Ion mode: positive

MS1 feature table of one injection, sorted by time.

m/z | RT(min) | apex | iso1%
128.953 | 1.62 | 1.7e1 | -
417.862 | 1.65 | 3.0e0 | -
114.973 | 1.66 | 6.5e0 | -
348.077 | 1.67 | 2.2e1 | -
124.054 | 1.67 | 9.1e0 | -
391.022 | 1.67 | 6.1e0 | -
169.018 | 1.68 | 8.1e0 | -
673.179 | 1.69 | 1.1e1 | -
188.960 | 1.70 | 5.1e0 | -
130.967 | 1.71 | 2.0e1 | -
153.041 | 1.71 | 1.6e1 | -
202.952 | 1.71 | 1.3e1 | -
160.110 | 1.71 | 4.1e0 | -
107.957 | 1.71 | 4.1e0 | -
348.085 | 1.72 | 2.2e1 | -
291.948 | 1.72 | 7.1e0 | -
166.065 | 1.73 | 3.8e1 | -
143.036 | 1.73 | 6.3e0 | -
128.955 | 1.74 | 2.7e1 | -
139.009 | 1.75 | 1.3e1 | -
122.066 | 1.75 | 3.0e0 | -
143.957 | 1.76 | 1.4e1 | -
161.051 | 1.76 | 5.0e0 | -
120.069 | 1.76 | 3.0e0 | -
106.053 | 1.76 | 3.0e0 | -
165.855 | 1.77 | 3.0e0 | -
182.088 | 1.78 | 3.3e1 | -
121.065 | 1.78 | 2.7e1 | -
113.963 | 1.78 | 2.6e1 | -
104.110 | 1.78 | 1.0e1 | -
538.125 | 1.79 | 2.2e1 | -
145.934 | 1.79 | 1.0e1 | -
323.583 | 1.80 | 2.3e1 | -
148.060 | 1.80 | 1.5e1 | -
816.296 | 1.80 | 1.1e1 | -
172.063 | 1.80 | 8.1e0 | -
386.103 | 1.80 | 5.1e0 | -
115.043 | 1.81 | 1.1e1 | -
188.100 | 1.82 | 6.1e0 | -
129.017 | 1.83 | 1.1e1 | -
117.936 | 1.83 | 6.0e0 | -
205.035 | 1.84 | 2.8e1 | -
145.015 | 1.84 | 8.1e0 | -
230.166 | 1.85 | 1.2e1 | -
299.079 | 1.87 | 1.3e1 | -
104.105 | 1.87 | 8.1e0 | -
298.568 | 1.88 | 3.6e1 | -
189.958 | 1.88 | 3.5e1 | -
119.053 | 1.88 | 2.8e1 | -
485.135 | 1.88 | 2.5e1 | -
152.059 | 1.88 | 2.0e1 | -
290.978 | 1.88 | 1.7e1 | -
179.065 | 1.88 | 1.1e1 | -
112.963 | 1.88 | 6.1e0 | -
259.043 | 1.89 | 2.4e1 | -
102.097 | 1.89 | 1.4e1 | -
221.091 | 1.89 | 1.3e1 | -
103.037 | 1.89 | 4.1e0 | -
316.083 | 1.89 | 2.6e1 | -
218.960 | 1.89 | 8.0e0 | -
102.032 | 1.89 | 4.3e0 | -
219.055 | 1.90 | 2.3e1 | -
118.088 | 1.90 | 5.1e0 | -
170.044 | 1.91 | 3.7e1 | -
142.055 | 1.91 | 1.0e1 | -
214.990 | 1.91 | 7.1e0 | -
112.050 | 1.92 | 8.9e0 | -
116.073 | 1.93 | 1.5e1 | -
141.014 | 1.93 | 8.2e0 | -
100.511 | 1.93 | 7.1e0 | -
145.927 | 1.95 | 1.1e1 | -
133.107 | 1.96 | 3.3e1 | -
252.073 | 1.96 | 8.1e0 | -
111.015 | 1.96 | 6.1e0 | -
458.191 | 1.96 | 3.0e0 | -
588.123 | 1.97 | 6.1e0 | -
700.102 | 1.97 | 4.1e0 | -
121.067 | 1.98 | 1.9e1 | -
186.961 | 1.98 | 1.9e1 | -
332.133 | 1.98 | 5.1e0 | -
201.121 | 1.98 | 3.0e0 | -
307.086 | 2.00 | 2.9e1 | -
158.008 | 2.00 | 8.1e0 | -
128.955 | 2.00 | 3.4e1 | -
114.969 | 2.00 | 1.0e1 | -
193.129 | 2.04 | 1.3e1 | -
780.325 | 2.04 | 9.1e0 | -
137.056 | 2.06 | 1.0e1 | -
227.044 | 2.07 | 5.1e0 | -
241.158 | 2.08 | 3.0e1 | -
143.961 | 2.08 | 1.1e1 | -
261.051 | 2.08 | 1.1e1 | -
187.947 | 2.08 | 3.0e0 | -
166.083 | 2.09 | 7.1e0 | -
261.154 | 2.10 | 2.6e1 | -
221.093 | 2.12 | 9.1e0 | -
308.085 | 2.12 | 7.1e0 | -
104.110 | 2.12 | 3.0e0 | -
155.000 | 2.14 | 8.1e0 | -
194.121 | 2.14 | 5.1e0 | -
111.970 | 2.16 | 4.7e0 | -
478.105 | 2.16 | 3.2e1 | 25
169.007 | 2.16 | 5.1e0 | -
124.956 | 2.16 | 4.1e0 | -
171.156 | 2.18 | 3.0e0 | -
169.980 | 2.20 | 7.1e0 | -
173.088 | 2.22 | 4.7e0 | -
134.040 | 2.22 | 3.0e0 | -
130.007 | 2.22 | 7.1e0 | -
332.167 | 2.22 | 4.1e0 | -
472.236 | 2.22 | 3.0e0 | -
149.027 | 2.22 | 3.0e0 | -
145.930 | 2.23 | 1.3e1 | -
202.949 | 2.23 | 8.1e0 | -
269.117 | 2.24 | 2.9e1 | -
179.069 | 2.24 | 1.5e1 | -
306.039 | 2.26 | 2.3e1 | -
491.211 | 2.26 | 1.8e1 | -
117.963 | 2.26 | 7.2e0 | -
100.507 | 2.26 | 7.1e0 | -
159.967 | 2.26 | 7.1e0 | -
357.105 | 2.26 | 3.0e0 | -
244.068 | 2.27 | 7.1e0 | -
160.073 | 2.27 | 1.0e1 | -
203.146 | 2.28 | 3.8e1 | -
139.976 | 2.28 | 6.3e0 | -
140.959 | 2.28 | 5.1e0 | -
186.960 | 2.29 | 2.6e1 | -
114.972 | 2.30 | 1.2e1 | -
102.020 | 2.30 | 8.1e0 | -
408.149 | 2.30 | 6.1e0 | -
148.061 | 2.30 | 5.1e0 | -
111.020 | 2.31 | 1.9e1 | -
102.091 | 2.31 | 9.1e0 | -
166.087 | 2.32 | 1.3e1 | -
112.957 | 2.33 | 9.1e0 | -
136.064 | 2.34 | 4.1e0 | -
100.512 | 2.35 | 7.1e0 | -
208.948 | 2.35 | 5.1e0 | -
115.041 | 2.35 | 4.1e0 | -
120.084 | 2.36 | 1.0e1 | -
342.170 | 2.36 | 8.1e0 | -
140.995 | 2.36 | 6.9e0 | -
215.141 | 2.37 | 1.5e1 | -
158.003 | 2.38 | 1.4e1 | -
147.074 | 2.38 | 3.0e0 | -
185.948 | 2.38 | 5.1e0 | -
156.967 | 2.39 | 6.1e0 | -
354.173 | 2.39 | 4.1e0 | -
260.212 | 2.39 | 3.0e0 | -
145.934 | 2.40 | 1.5e1 | -
111.987 | 2.41 | 1.0e1 | -
143.033 | 2.41 | 5.4e0 | -
145.969 | 2.41 | 5.1e0 | -
160.971 | 2.41 | 3.3e0 | -
321.102 | 2.42 | 2.7e1 | -
182.965 | 2.43 | 1.2e1 | -
114.971 | 2.43 | 8.9e0 | -
375.191 | 2.43 | 5.1e0 | -
381.198 | 2.43 | 3.0e0 | -
195.128 | 2.45 | 6.1e0 | -
485.098 | 2.45 | 3.0e0 | -
145.931 | 2.46 | 1.3e1 | -
112.015 | 2.46 | 5.1e0 | -
361.188 | 2.46 | 4.6e0 | -
186.957 | 2.47 | 3.2e1 | -
100.508 | 2.47 | 6.1e0 | -
110.020 | 2.48 | 5.2e0 | -
112.518 | 2.48 | 3.0e0 | -
182.083 | 2.48 | 3.0e0 | -
111.021 | 2.49 | 1.9e1 | -
116.976 | 2.49 | 3.0e0 | -
305.145 | 2.50 | 5.1e0 | -
219.965 | 2.51 | 2.7e1 | -
189.962 | 2.51 | 2.5e1 | -
418.237 | 2.51 | 3.0e0 | -
349.996 | 2.52 | 3.0e1 | -
180.089 | 2.53 | 6.2e0 | -
158.005 | 2.54 | 8.1e0 | -
100.071 | 2.54 | 3.0e0 | -
319.132 | 2.55 | 5.1e0 | -
102.092 | 2.55 | 7.1e0 | -
745.369 | 2.56 | 1.4e1 | -
201.129 | 2.56 | 6.6e0 | -
126.960 | 2.57 | 5.1e0 | -
110.015 | 2.57 | 5.1e0 | -
591.256 | 2.58 | 3.0e0 | -
395.144 | 2.59 | 7.1e0 | -
130.008 | 2.59 | 6.1e0 | -
377.193 | 2.59 | 4.1e0 | -
286.182 | 2.60 | 4.1e0 | -
338.111 | 2.60 | 1.5e1 | -
222.083 | 2.62 | 9.1e0 | -
102.012 | 2.62 | 3.0e0 | -
412.166 | 2.62 | 3.0e0 | -
102.094 | 2.64 | 7.1e0 | -
186.968 | 2.65 | 2.1e1 | -
217.105 | 2.66 | 2.2e1 | -
382.174 | 2.66 | 2.3e1 | -
102.021 | 2.66 | 6.1e0 | -
104.107 | 2.66 | 3.0e0 | -
236.942 | 2.67 | 8.1e0 | -
433.185 | 2.68 | 2.0e1 | -
159.972 | 2.68 | 7.5e0 | -
153.131 | 2.68 | 3.0e0 | -
115.964 | 2.69 | 1.0e1 | -
110.023 | 2.69 | 4.1e0 | -
102.095 | 2.71 | 6.1e0 | -
143.112 | 2.71 | 3.0e0 | -
111.021 | 2.72 | 2.0e1 | -
359.236 | 2.72 | 5.1e0 | -
139.023 | 2.72 | 5.0e0 | -
201.127 | 2.74 | 2.2e1 | -
154.972 | 2.74 | 1.3e1 | -
156.972 | 2.74 | 1.0e1 | -
110.019 | 2.75 | 7.1e0 | -
202.947 | 2.75 | 6.6e0 | -
117.936 | 2.76 | 6.1e0 | -
308.099 | 2.77 | 3.6e1 | -
422.161 | 2.77 | 9.1e0 | -
720.212 | 2.78 | 1.0e1 | -
185.983 | 2.78 | 4.1e0 | -
157.036 | 2.79 | 7.1e0 | -
120.079 | 2.79 | 7.1e0 | -
186.961 | 2.80 | 3.1e1 | -
102.088 | 2.80 | 5.1e0 | -
145.934 | 2.81 | 1.3e1 | -
117.961 | 2.81 | 4.1e0 | -
102.104 | 2.82 | 4.1e0 | -
143.959 | 2.82 | 9.1e0 | -
182.980 | 2.83 | 1.1e1 | -
185.987 | 2.83 | 6.1e0 | -
281.115 | 2.85 | 3.0e0 | -
132.102 | 2.86 | 2.3e1 | -
158.000 | 2.86 | 1.5e1 | -
275.019 | 2.86 | 1.0e1 | -
112.019 | 2.86 | 7.1e0 | -
102.014 | 2.90 | 1.0e1 | -
213.163 | 2.90 | 6.1e0 | -
186.961 | 2.91 | 2.5e1 | -
379.131 | 2.91 | 9.1e0 | -
328.203 | 2.93 | 1.9e1 | -
102.096 | 2.93 | 6.1e0 | -
126.967 | 2.93 | 5.1e0 | -
483.136 | 2.93 | 3.5e0 | -
158.007 | 2.93 | 1.3e1 | -
243.140 | 2.94 | 2.8e1 | -
229.154 | 2.95 | 1.9e1 | -
193.060 | 2.97 | 3.0e0 | -
109.024 | 2.98 | 3.0e0 | -
149.951 | 2.98 | 3.0e0 | -
158.002 | 2.99 | 1.6e1 | -
115.964 | 3.00 | 9.1e0 | -
100.015 | 3.01 | 4.1e0 | -
201.025 | 3.02 | 4.1e0 | -
145.928 | 3.03 | 1.0e1 | -
102.091 | 3.03 | 7.1e0 | -
158.003 | 3.05 | 1.7e1 | -
112.964 | 3.05 | 9.6e0 | -
303.886 | 3.05 | 6.1e0 | -
393.218 | 3.05 | 4.1e0 | -
297.083 | 3.07 | 5.1e0 | -
149.951 | 3.07 | 3.0e0 | -
182.984 | 3.08 | 1.1e1 | -
102.018 | 3.09 | 6.5e0 | -
246.853 | 3.09 | 3.0e0 | -
111.022 | 3.09 | 3.0e1 | -
115.967 | 3.09 | 1.3e1 | -
234.016 | 3.13 | 8.3e0 | -
132.103 | 3.13 | 5.1e0 | -
201.013 | 3.13 | 4.1e0 | -
117.975 | 3.13 | 3.7e0 | -
110.021 | 3.14 | 7.1e0 | -
700.173 | 3.15 | 1.5e1 | -
112.017 | 3.17 | 1.1e1 | -
186.959 | 3.18 | 3.1e1 | -
130.067 | 3.18 | 7.1e0 | -
126.958 | 3.18 | 3.3e0 | -
223.112 | 3.20 | 2.7e1 | -
116.076 | 3.20 | 9.1e0 | -
112.956 | 3.20 | 9.1e0 | -
129.950 | 3.20 | 4.1e0 | -
100.511 | 3.21 | 9.1e0 | -
140.044 | 3.22 | 1.6e1 | -
484.049 | 3.22 | 1.5e1 | -
308.175 | 3.23 | 1.2e1 | -
787.189 | 3.24 | 3.1e1 | -
110.017 | 3.24 | 9.0e0 | -
115.965 | 3.25 | 9.5e0 | -
187.956 | 3.25 | 4.1e0 | -
166.079 | 3.26 | 5.1e0 | -
186.960 | 3.26 | 2.6e1 | -
143.968 | 3.26 | 1.2e1 | -
102.014 | 3.26 | 7.8e0 | -
444.118 | 3.27 | 3.0e0 | -
142.960 | 3.27 | 3.0e0 | -
348.066 | 3.29 | 4.1e0 | -
111.020 | 3.30 | 2.2e1 | -
420.142 | 3.30 | 2.0e1 | -
199.178 | 3.30 | 4.1e0 | -
100.509 | 3.31 | 1.0e1 | -
111.987 | 3.32 | 1.2e1 | -
139.025 | 3.32 | 5.7e0 | -
375.225 | 3.32 | 5.1e0 | -
227.175 | 3.33 | 1.2e1 | -
172.073 | 3.34 | 3.0e0 | -
102.091 | 3.36 | 8.1e0 | -
100.012 | 3.36 | 3.0e0 | -
917.210 | 3.37 | 6.1e0 | -
140.956 | 3.37 | 3.3e0 | -
100.518 | 3.37 | 5.1e0 | -
110.021 | 3.39 | 9.1e0 | -
568.116 | 3.40 | 2.4e1 | -
169.982 | 3.41 | 8.8e0 | -
149.955 | 3.41 | 4.1e0 | -
153.952 | 3.41 | 3.0e0 | -
171.997 | 3.42 | 7.1e0 | -
115.963 | 3.43 | 1.0e1 | -
102.017 | 3.43 | 7.1e0 | -
111.021 | 3.44 | 3.0e1 | -
693.082 | 3.45 | 3.5e1 | -
149.955 | 3.45 | 4.1e0 | -
443.255 | 3.46 | 5.2e0 | -
171.993 | 3.48 | 1.1e1 | -
396.174 | 3.50 | 4.1e0 | -
110.019 | 3.51 | 1.0e1 | -
111.519 | 3.51 | 4.1e0 | -
128.955 | 3.52 | 3.9e1 | -
417.270 | 3.52 | 7.1e0 | -
177.058 | 3.53 | 4.1e0 | -
363.112 | 3.54 | 3.4e1 | -
743.203 | 3.54 | 1.8e1 | -
127.074 | 3.55 | 2.9e1 | -
424.077 | 3.55 | 4.1e0 | -
439.101 | 3.56 | 6.1e0 | -
241.888 | 3.58 | 5.1e0 | -
295.127 | 3.59 | 2.3e1 | -
1162.306 | 3.59 | 3.5e1 | -
102.098 | 3.59 | 7.0e0 | -
683.102 | 3.60 | 1.5e1 | -
344.230 | 3.60 | 1.0e1 | -
634.061 | 3.61 | 3.1e1 | -
680.069 | 3.61 | 2.1e1 | -
614.139 | 3.61 | 1.9e1 | -
437.197 | 3.62 | 1.1e1 | -
171.991 | 3.63 | 7.1e0 | -
112.016 | 3.64 | 1.3e1 | -
115.967 | 3.65 | 1.6e1 | -
100.509 | 3.65 | 8.1e0 | -
112.020 | 3.72 | 1.0e1 | -
143.966 | 3.72 | 5.1e0 | -
116.974 | 3.72 | 4.1e0 | -
149.952 | 3.73 | 5.1e0 | -
153.062 | 3.73 | 4.1e0 | -
727.233 | 3.74 | 1.3e1 | -
263.144 | 3.74 | 1.0e1 | -
195.069 | 3.75 | 1.2e1 | -
182.984 | 3.75 | 1.2e1 | -
159.960 | 3.78 | 7.7e0 | -
309.102 | 3.78 | 4.1e0 | -
182.989 | 3.79 | 1.1e1 | -
111.990 | 3.79 | 1.1e1 | -
683.079 | 3.80 | 1.2e1 | -
1215.219 | 3.81 | 2.5e1 | -
675.098 | 3.81 | 1.4e1 | -
727.213 | 3.83 | 3.3e1 | -
158.005 | 3.83 | 1.9e1 | -
177.061 | 3.83 | 1.6e1 | -
145.937 | 3.83 | 1.2e1 | -
112.016 | 3.84 | 1.6e1 | -
338.551 | 3.85 | 2.6e1 | -
609.605 | 3.85 | 1.0e1 | -
579.120 | 3.86 | 3.4e1 | -
583.665 | 3.86 | 2.8e1 | -
318.038 | 3.86 | 1.3e1 | -
547.584 | 3.86 | 7.1e0 | -
626.568 | 3.86 | 8.1e0 | -
1175.310 | 3.90 | 9.1e0 | -
525.157 | 3.91 | 7.1e0 | -
652.124 | 3.91 | 5.4e0 | -
209.155 | 3.92 | 3.3e1 | -
633.141 | 3.92 | 3.3e1 | -
333.040 | 3.92 | 2.3e1 | -
442.129 | 3.92 | 1.3e1 | -
662.093 | 3.92 | 2.2e1 | -
705.110 | 3.92 | 1.1e1 | -
710.064 | 3.93 | 1.4e1 | -
1887.397 | 3.93 | 1.1e1 | -
171.994 | 3.94 | 1.4e1 | -
263.140 | 3.94 | 9.1e0 | -
334.044 | 3.94 | 9.1e0 | -
158.004 | 3.96 | 1.2e1 | -
156.973 | 3.97 | 8.1e0 | -
112.019 | 3.98 | 1.3e1 | -
227.095 | 3.99 | 1.0e1 | -
110.016 | 3.99 | 8.1e0 | -
111.020 | 4.00 | 3.6e1 | -
111.983 | 4.00 | 1.4e1 | -
582.164 | 4.01 | 2.5e1 | -
442.141 | 4.02 | 2.4e1 | -
